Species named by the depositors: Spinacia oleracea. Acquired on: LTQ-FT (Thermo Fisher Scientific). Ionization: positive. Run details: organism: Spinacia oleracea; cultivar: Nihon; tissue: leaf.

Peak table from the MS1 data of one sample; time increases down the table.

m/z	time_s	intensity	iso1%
540.613	1174	3.2e4	-
1001.374	1180	2.4e5	160
469.192	1183	1.0e5	20
759.200	1183	6.2e4	-
1118.727	1183	3.3e4	-
235.181	1185	1.3e5	16
1019.380	1185	1.1e5	141
963.362	1189	9.0e4	162
789.209	1191	6.6e6	31
982.368	1191	6.8e5	161
394.604	1191	2.5e5	24
263.076	1191	1.3e5	-
1245.104	1191	1.1e5	197
1473.051	1191	7.5e4	176
394.612	1191	7.1e4	27
657.169	1191	5.8e4	-
614.305	1191	4.8e4	-
691.090	1191	4.7e4	-
491.348	1191	4.4e4	46
263.073	1191	4.0e4	59
491.515	1191	4.0e4	-
552.875	1191	3.8e4	-
789.813	1191	3.6e4	-
425.291	1191	3.0e4	-
1263.445	1194	8.2e4	149
669.746	1194	3.9e4	-
614.314	1194	3.5e4	-
1000.374	1196	9.4e5	169
500.352	1196	7.9e4	-
500.185	1196	4.8e4	146
691.103	1196	4.0e4	-
614.319	1196	3.6e4	-
500.686	1196	3.4e4	-
789.827	1196	3.4e4	-
1127.313	1200	3.6e4	-
995.269	1202	1.6e5	43
776.900	1204	4.9e4	-
777.100	1206	8.5e4	-
387.202	1206	6.5e4	-
863.222	1206	4.9e4	90
706.911	1206	4.1e4	-
713.230	1206	3.4e4	-
494.218	1206	3.2e4	-
1141.328	1208	2.3e5	52
706.546	1208	1.1e5	-
647.835	1208	8.9e4	-
647.751	1208	8.9e4	-
706.638	1208	7.5e4	-
706.729	1208	7.2e4	-
777.000	1208	7.1e4	-
647.668	1208	7.1e4	67
777.301	1208	6.9e4	-
706.820	1208	6.1e4	-
647.585	1208	5.8e4	91
706.272	1208	3.4e4	-
598.002	1208	3.4e4	-
862.998	1208	3.2e4	208
971.249	1208	3.0e4	-
706.456	1210	5.5e4	-
777.400	1210	5.4e4	-
648.085	1210	3.9e4	31
812.426	1210	3.4e4	-
647.500	1210	3.0e4	-
777.201	1212	8.0e4	-
706.365	1212	5.3e4	-
648.167	1212	4.1e4	29
776.799	1212	3.3e4	-
863.665	1212	3.2e4	-
563.234	1218	4.5e5	24
580.261	1218	5.3e4	-
1009.286	1219	5.2e4	-
235.181	1221	1.3e5	-
649.521	1223	1.3e5	-
906.384	1223	6.3e4	91
649.248	1223	5.0e4	-
906.635	1223	4.9e4	-
714.373	1225	1.9e5	-
649.431	1225	1.4e5	-
714.573	1225	1.3e5	-
649.339	1225	9.8e4	-
892.840	1225	8.9e4	-
714.072	1225	7.6e4	8
793.302	1225	6.6e4	228
595.562	1225	5.6e4	-
595.478	1225	5.2e4	-
892.338	1225	4.3e4	46
595.311	1225	3.7e4	152
1020.103	1225	3.6e4	-
1020.246	1225	3.5e4	-
714.273	1227	1.8e5	-
714.473	1227	1.8e5	-
714.173	1227	1.4e5	45
793.524	1227	1.3e5	77
793.413	1227	1.2e5	102
892.590	1227	1.1e5	-
649.613	1227	1.1e5	-
892.715	1227	8.5e4	-
503.250	1227	7.3e4	-
892.465	1227	6.9e4	99
649.795	1227	5.4e4	21
